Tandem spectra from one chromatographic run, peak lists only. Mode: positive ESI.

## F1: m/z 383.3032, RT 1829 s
#Mass	RA
383.3028	9999
354.3714	940
355.3768	928
374.8391	225
278.9225	206
232.7376	204
192.9072	169
110.0410	166
260.1712	165
323.8636	160
152.0960	159

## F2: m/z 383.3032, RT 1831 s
#Mass	RA
365.3750	9999
327.3082	1997
366.3347	1897
347.4083	1551
324.2914	1205
211.2279	1054
341.2051	964
96.0578	775
325.2635	745
123.0107	735
317.3856	716
239.1698	709
285.2834	673
295.0955	667
284.2501	626
299.3128	520
319.3216	513
95.0575	508

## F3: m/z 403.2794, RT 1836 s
#Mass	RA
329.2922	9999
136.9536	1791
384.6736	556
386.3128	526
335.3512	511
330.3055	379

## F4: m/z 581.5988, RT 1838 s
#Mass	RA
298.3020	9999
284.2707	1935
563.4694	1460
521.3954	719
565.0490	644
523.4836	505
564.4207	482
572.3594	434
525.1854	413
505.3551	402
496.1996	400
503.4435	351
518.2174	330

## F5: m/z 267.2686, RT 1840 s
#Mass	RA
249.2374	9999
123.0361	3928
151.0926	3523
109.0052	3152
83.0958	3042
111.1414	2827
137.1459	2771
225.1777	1810
95.1029	1642
169.2044	1532
167.0477	1500
155.1157	1411
153.1037	1393
141.0965	1041
85.0922	1039
81.1004	1035
231.1816	1025
165.1797	980

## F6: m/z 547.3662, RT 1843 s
#Mass	RA
529.4939	9999
487.3826	3581
530.4677	3042
538.9075	900
489.5186	817
501.5204	779
488.5404	613
483.5899	594
490.9865	579
428.2117	505
503.1765	499
394.6714	494
195.1649	461
360.3623	420
449.4003	401
497.4816	391
447.4127	363
455.3785	346

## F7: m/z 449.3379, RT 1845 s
#Mass	RA
431.4246	9999
389.3592	1767
432.4942	1760
391.2535	1680
440.7169	1164
375.4509	882
413.4860	837
407.1869	803
393.3710	756
433.2003	742
430.3667	680
404.4270	663
337.2968	612
376.2683	547
151.0612	499
379.3674	457
349.3911	447
270.3095	445

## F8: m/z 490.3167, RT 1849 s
#Mass	RA
378.1908	9999
434.2534	5107
377.1878	3647
322.1287	1001
433.2507	821
490.3165	745
321.1249	491

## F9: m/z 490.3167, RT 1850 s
#Mass	RA
434.2739	9999
433.2717	2108
473.3877	1755
378.2498	980
377.1527	351

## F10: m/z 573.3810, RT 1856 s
#Mass	RA
555.5531	9999
515.5441	7963
556.5376	4846
564.0527	4755
554.5134	2888
547.3770	2597
527.5288	2245
537.1557	2154
513.3927	1835
489.1078	1795
528.8953	1776
507.5258	1775
289.3049	1771
319.1457	1725
228.2685	1719
461.4249	1719
373.3807	1617
517.5585	1462

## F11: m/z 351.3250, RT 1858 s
#Mass	RA
351.3228	9999
109.1010	2085
155.1071	1551
123.1171	1380
113.0596	1294
95.0853	1005
97.1010	909
137.1326	814
111.1167	784
137.0963	694
165.1639	628
151.1483	555
275.2733	530
121.1012	497
333.3163	457
183.1369	420
149.1312	325
125.1329	308

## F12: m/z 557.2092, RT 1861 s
#Mass	RA
540.0234	9999
183.1178	2052
340.0925	1293
538.5474	512
540.6806	302

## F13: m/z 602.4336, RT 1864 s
#Mass	RA
584.6407	9999
515.3324	9325
585.6360	6220
517.0159	5292
546.3693	3508
567.5681	2873
459.3674	2634
583.8953	2578
557.1576	2314
555.5157	2160
593.5388	1913
363.8323	1752
544.5826	1732
525.5433	1708
528.6197	1644
261.7687	1433
594.3910	1361
552.5911	1346

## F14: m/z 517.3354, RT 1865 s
#Mass	RA
405.2097	9999
404.2068	5742
461.2724	3083
349.1469	1937
348.1444	1889
403.2028	878
460.2700	763
347.1406	564

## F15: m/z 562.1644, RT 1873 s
#Mass	RA
361.2849	9999
404.2072	4206
460.2696	4187
461.2729	2427
362.2878	1909
516.3317	1694
403.2023	1537
405.2107	1411
459.2673	1063
562.1670	1023
517.3318	829

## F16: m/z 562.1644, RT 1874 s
#Mass	RA
516.4005	9999
517.3784	8334
361.3146	2103
515.5614	937
362.3504	628
544.6184	391
543.5615	366

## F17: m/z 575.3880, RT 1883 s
#Mass	RA
530.5145	9999
557.5752	5165
516.4376	1963
517.6552	1876
515.5305	1529
493.5293	1460
529.6257	1255
540.0898	1085
556.9276	971
558.5021	880
487.4668	812
490.5786	787
407.3636	764
454.3825	600
471.3185	577
513.3989	565
531.4969	558
456.3056	548

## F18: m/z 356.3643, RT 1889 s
#Mass	RA
338.3422	9999
300.3272	2974
90.0546	2757
295.3007	2171
324.3233	2082
286.0111	1921
301.8911	1153
328.0053	1096
286.9843	1051
286.9978	985
123.1462	914

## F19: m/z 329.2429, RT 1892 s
#Mass	RA
252.9563	9999
250.9811	8319
311.3047	7148
298.3633	2680
273.1889	2641
219.0658	2452
255.1798	2035
269.1762	1910
312.1915	1846
187.1171	1570
176.9888	1564
174.9078	1335
287.0984	1306
197.1753	1117
271.2036	1116
233.2864	900
299.2993	897
158.9799	795

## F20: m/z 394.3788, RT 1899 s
#Mass	RA
376.3469	9999
377.4090	8603
336.3827	3982
151.0700	1826
282.1451	1498
359.3472	1151
358.3460	1122
264.2075	998
323.2994	997
331.3433	981
338.3977	914
139.0154	899
352.3400	716
149.9944	700
263.2169	610
109.0964	598
218.1794	581
335.4142	572

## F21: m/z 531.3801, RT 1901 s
#Mass	RA
419.1980	9999
363.1655	2946
475.2609	2854
307.1088	620
140.1048	588
164.9207	502
213.0323	396

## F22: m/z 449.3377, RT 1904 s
#Mass	RA
431.4545	9999
389.3844	1454
408.2884	1097
376.3295	898
407.4831	712
421.4368	690
432.4841	511
109.0898	465
351.3259	455
181.1579	445
393.3861	413
406.3934	413
123.1000	408
433.2722	397
333.4063	363
404.4969	355
331.2856	350
217.1924	345

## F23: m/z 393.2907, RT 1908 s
#Mass	RA
149.9941	9999
281.1900	8564
148.9857	8212
280.2152	7655
376.3402	5136
375.3914	4924
150.9970	4148
113.0649	3371
167.0005	2041
114.1115	1888
279.1988	1810
168.9838	1622
168.0274	1462
71.0775	1457
263.2427	1432
262.1747	896
351.4238	573
109.1162	539

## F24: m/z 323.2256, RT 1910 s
#Mass	RA
305.2786	9999
265.2853	2264
306.2997	1922
155.0795	1703
239.2298	1623
123.0643	1434
111.0903	1207
165.1241	1144
179.1183	1131
125.1296	1127
277.3390	987
281.2349	949
197.0965	882
291.3391	843
263.2183	790
183.1354	751
267.2207	662
211.1115	619

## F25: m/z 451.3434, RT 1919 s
#Mass	RA
433.4754	9999
434.4558	1394
410.3968	1302
415.4661	1161
392.3934	1109
406.4108	837
319.3068	796
432.8230	683
183.0980	640
123.0788	480
395.3287	462
407.2975	423
151.0798	423
375.3794	369
177.1724	361
125.0989	345
273.2319	340
283.3030	303

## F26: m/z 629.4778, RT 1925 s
#Mass	RA
611.6548	9999
530.6177	5753
454.5233	4618
571.4611	3899
356.3827	3492
612.7052	2607
349.3978	1853
529.3908	1558
344.9946	1551
509.5541	1420
573.4313	1308
595.7079	1298
567.6720	1287
584.5228	1258
594.5903	1119
482.5290	1116
463.2365	1104
510.5329	1047

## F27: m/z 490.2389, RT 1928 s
#Mass	RA
473.4748	9999
474.4651	3440
431.4879	2335
472.5776	1606
461.5602	1113
435.4053	1071
433.3322	1063
432.4193	1035
329.1901	910
274.2032	778
456.4494	644
415.3975	641
123.0761	630
206.9820	554
405.6888	458
347.2435	435
446.4644	426
483.0517	414

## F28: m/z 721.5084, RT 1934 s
#Mass	RA
184.0734	9999
329.2423	3640
330.2462	1811
185.0772	633
107.9671	387

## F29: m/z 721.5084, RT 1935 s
#Mass	RA
636.5706	9999
184.0539	2968
414.3373	2484
703.8462	1402
413.3600	1351
415.2654	1117
637.6984	1037
597.5276	920
635.5168	902
704.6155	876
663.6413	781
436.7389	655
185.0266	640
437.4270	623
649.5833	608
533.4437	595
702.9402	578
712.9168	569

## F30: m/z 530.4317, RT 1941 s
#Mass	RA
512.5096	9999
292.2036	9937
513.5071	5148
413.3362	4343
447.3618	2080
140.0145	2070
293.1730	1880
209.1387	1617
445.2805	1597
467.4209	1240
472.3141	728
457.5482	630
456.4630	603
429.3687	539
383.4527	501
516.5644	481
449.4153	444
474.3242	431

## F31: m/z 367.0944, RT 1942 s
#Mass	RA
349.3847	9999
309.0402	2915
311.2957	1260
307.3490	1114
339.2615	1091
283.3268	882
340.1513	744
109.0485	532
123.0491	422
335.3475	418
165.1291	406
293.3376	393
249.2140	384
111.0993	372
167.1065	357
350.3825	354

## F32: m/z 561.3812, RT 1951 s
#Mass	RA
543.6586	9999
501.5236	4892
516.5264	3940
361.3225	2500
544.6247	2376
525.5176	2025
429.4538	1593
515.5775	1573
487.4778	1346
512.3039	1339
309.2737	1255
475.7610	1247
498.4607	1172
517.1531	1157
313.2537	1074
526.4716	928
479.3968	787
542.4665	739

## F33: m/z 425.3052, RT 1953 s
#Mass	RA
369.2630	9999
341.2588	3601
407.4660	2746
408.3925	1100
323.3116	908
313.1571	790
267.2547	710
365.2883	557
301.2986	507
245.2920	331
370.3206	301

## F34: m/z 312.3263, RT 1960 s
#Mass	RA
294.2646	9999
267.3006	2401
276.3296	2114
295.1483	1883
257.2135	1846
256.2427	1448
242.2415	1263
252.0161	872
214.0777	764
213.2289	610
185.1676	577
270.3072	455
195.2269	417
266.2191	411
181.0758	408
186.1611	380
201.1229	369
118.1087	348

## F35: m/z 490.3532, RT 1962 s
#Mass	RA
473.3617	9999
455.3062	2519
472.3414	2080
329.1918	1373
151.1194	665
324.2815	573
481.9207	493
430.4360	366
121.0047	332

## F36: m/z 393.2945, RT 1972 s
#Mass	RA
376.4156	9999
281.2471	6025
150.0417	5117
151.0714	4455
148.9713	4426
280.2559	3850
279.2629	2279
357.4284	1938
262.3090	1888
137.1469	1744
109.0813	1621
113.0726	1587
333.3701	1476
165.0403	1363
114.1004	1361
123.0908	1262
233.2124	1113
225.2723	929

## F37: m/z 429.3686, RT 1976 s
#Mass	RA
411.3822	9999
341.1472	7592
318.9871	5766
373.4359	3618
412.4388	2822
369.3245	2539
343.3464	1857
371.2020	1799
359.1208	1783
312.3451	1683
384.4695	1576
313.3456	1467
387.3739	1378
303.3286	1366
344.8356	1346
191.2073	1139
420.8138	1066
223.2541	1063

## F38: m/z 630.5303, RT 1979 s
#Mass	RA
630.5304	9999
519.4089	2959
476.4067	2759
518.4058	2644
477.4094	1302
475.4001	903
364.2804	818
363.2741	751
389.2903	312
501.4132	312
502.4171	229
559.4885	172
140.1078	165
156.1386	165
558.4877	150
128.9530	149
365.2848	149
390.2908	140

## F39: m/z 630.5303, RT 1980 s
#Mass	RA
518.4608	9999
519.4656	8647
476.4293	2602
475.4337	1151
477.5631	1031
613.5186	1006
558.6332	903
573.6465	752
614.5778	749
520.4035	657
585.6263	503
364.2733	348
615.7346	308

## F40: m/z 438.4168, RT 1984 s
#Mass	RA
348.4036	9999
421.4827	9696
140.0128	6694
155.0755	3715
156.1344	3029
393.2979	2296
365.4106	1188
284.3193	1170
392.4451	1113
383.3373	545
141.1464	512
408.4764	489
112.0401	461
382.3099	461
403.4795	436
214.2216	434
410.3830	425
379.3969	423

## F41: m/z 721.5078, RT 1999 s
#Mass	RA
184.0233	9999
703.7639	5458
663.7193	4311
636.4288	3850
597.6155	3056
606.7258	2168
703.0260	2151
674.1793	1671
619.5783	1322
695.2650	1280
533.5020	1143
419.0824	1130
505.4419	1034
476.5101	1027
497.4337	1000
661.5920	927
675.4154	924
465.4163	875

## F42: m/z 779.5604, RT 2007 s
#Mass	RA
655.8433	9999
654.8238	8222
721.7573	6425
719.7490	3510
744.8724	2827
682.0704	2187
761.5255	1943
765.2552	1922
762.8433	1911
694.4662	1852
734.8431	1832
596.6827	1535
588.6716	1451
685.5926	1439
413.3142	1251
720.7233	1192
337.2845	1183
313.2935	1118

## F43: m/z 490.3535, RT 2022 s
#Mass	RA
473.3813	9999
455.3580	2084
329.0724	1130
378.3612	919
481.8144	576
430.2827	531
151.1235	358
427.1172	332
432.3848	323

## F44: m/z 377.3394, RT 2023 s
#Mass	RA
377.3380	9999
128.9536	797
293.1862	757
109.1013	713
123.1166	692
95.0852	683
303.1939	651
149.1322	491
294.1875	451
177.0744	385
251.9505	369
164.1496	334
226.9859	333
110.9543	327
151.1476	322
97.1006	313
341.8688	296
240.8033	294

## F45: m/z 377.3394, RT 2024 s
#Mass	RA
359.3185	9999
319.3433	1521
317.2859	1011
191.2381	859
321.2630	825
138.9652	792
195.2072	688
251.1418	672
165.1736	641
275.3224	614
123.0899	549
209.1528	453
279.3457	439
149.0179	424
236.1419	421
369.2559	421
219.2384	418
293.3452	417

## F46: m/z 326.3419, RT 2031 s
#Mass	RA
250.9715	9999
309.3380	1766
267.1463	1014
283.2581	831
285.2929	693
310.1859	633
295.3432	615
133.0111	605
175.0047	578
177.1033	395
245.1154	378
265.2020	359
291.2979	349
179.1799	348
299.3267	310

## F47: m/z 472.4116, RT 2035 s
#Mass	RA
455.3799	9999
454.3671	5917
417.3446	4953
427.4644	2946
248.1709	2624
387.2489	1772
463.7692	1695
416.4661	1505
399.3911	1191
123.1348	1177
414.4714	1019
400.0550	933
430.7499	916
352.2270	859
255.1986	825
233.1717	702
344.3651	654
415.3038	641

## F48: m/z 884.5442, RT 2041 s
#Mass	RA
866.7103	9999
824.6187	6899
699.7598	4807
849.8212	3586
797.6434	3459
638.7690	3105
825.8203	2959
376.1490	2727
622.5965	2568
538.4607	2495
758.5743	2464
780.6694	2262
560.5068	2037
800.2609	2036
876.8513	2005
463.3580	1933
506.2732	1905
840.3931	1888

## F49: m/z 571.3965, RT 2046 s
#Mass	RA
286.2888	9999
553.5408	6340
554.5479	3416
511.3202	1856
552.5889	1640
515.5243	1573
562.9080	1437
514.1257	1177
381.3268	998
371.2457	974
203.2129	947
454.4731	921
543.4619	838
535.5016	728
413.7278	686
563.5539	656
495.5441	631
540.7151	568

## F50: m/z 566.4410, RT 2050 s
#Mass	RA
548.5156	9999
549.5628	9345
481.3164	3142
521.5870	3032
531.3444	2939
451.4400	1716
491.8740	1465
508.4416	1394
270.3151	1316
566.4411	1180
482.3506	1163
522.9277	1135
507.5562	1122
311.3766	1067
503.5399	994
485.5765	974
436.3542	917
283.1718	905

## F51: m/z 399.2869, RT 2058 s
#Mass	RA
399.2875	9999
199.0732	1858
299.1612	615
381.3176	508
271.3198	304
296.2942	264
143.0104	261
270.3146	245
99.0800	234
111.0434	192
381.3891	174
205.1198	172
202.8279	165
274.0099	163
381.7882	156
265.9430	154
380.3602	154
288.3533	145

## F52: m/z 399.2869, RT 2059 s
#Mass	RA
299.1306	9999
381.4290	4262
199.0820	1653
255.2384	1224
273.2663	1212
353.3158	963
296.3101	826
341.2367	565
367.4463	456
338.6707	344
339.3484	316

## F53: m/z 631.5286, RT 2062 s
#Mass	RA
518.5062	9999
519.4807	4650
517.5223	2323
432.4073	2173
544.5828	1592
476.4954	1105
431.4093	1042
545.5607	808
488.4766	783
433.4086	780
475.4922	452
462.4819	430
364.3347	345
543.5533	339
365.3394	330
477.4851	323
489.4849	309

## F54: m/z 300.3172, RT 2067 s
#Mass	RA
240.2968	9999
244.0825	7090
282.2285	6717
254.0551	6270
82.9977	6101
257.2956	5564
201.2530	4791
187.2163	3747
85.0916	2546
113.0668	2353
265.2252	2328
258.2641	2006
283.0537	2006
158.1633	1978
174.1825	1949
184.0076	1927
159.0613	1830
172.1710	1809

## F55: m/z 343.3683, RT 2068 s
#Mass	RA
259.2059	9999
232.1702	2730
240.2322	2370
343.3667	1173
248.0248	773
259.2878	709
233.7714	687
281.1147	607
203.0789	529
139.9728	518
206.9394	492

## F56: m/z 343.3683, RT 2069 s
#Mass	RA
240.2990	9999
287.3507	5361
161.1938	2044
284.0478	1867
326.2300	1846
217.2115	1742
283.2262	1356
301.7365	1203
243.0922	1158
244.1888	1154
241.2745	1151
245.2163	1113
285.2848	1043
269.2813	947
181.1812	901
265.1142	888
123.0846	799
247.2292	793

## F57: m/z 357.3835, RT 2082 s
#Mass	RA
340.3279	9999
287.0070	7905
339.3450	6735
284.3307	3136
296.3016	2318

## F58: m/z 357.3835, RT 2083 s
#Mass	RA
312.3293	9999
339.3099	3264
299.0790	953
297.1826	704
296.2940	597
273.3309	352
348.7108	352
338.3529	343
231.1721	325
315.3178	311

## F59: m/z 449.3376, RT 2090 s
#Mass	RA
431.4180	9999
389.4322	2514
376.3666	1107
432.4465	1092
404.3300	866
123.0385	783
181.1852	658
361.3343	631
205.1626	630
413.2727	576
417.4330	575
295.2982	514
207.2151	511
407.3537	493
275.3442	479
375.4161	474
273.3220	417
249.2434	368

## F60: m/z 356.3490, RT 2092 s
#Mass	RA
339.3406	9999
338.3560	4680
295.2936	1255
286.2534	309

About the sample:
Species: Homo sapiens
Mass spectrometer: LTQ Orbitrap Velos
Study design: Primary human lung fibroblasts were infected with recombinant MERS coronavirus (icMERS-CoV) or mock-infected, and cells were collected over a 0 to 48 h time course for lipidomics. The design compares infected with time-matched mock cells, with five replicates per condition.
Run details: material: primary lung fibroblasts; treatment: icMERS-CoV infection; time: 0 h; method: lipidomics LC-MS/MS, positive mode, HSS T3, LTQ Orbitrap Velos
Title: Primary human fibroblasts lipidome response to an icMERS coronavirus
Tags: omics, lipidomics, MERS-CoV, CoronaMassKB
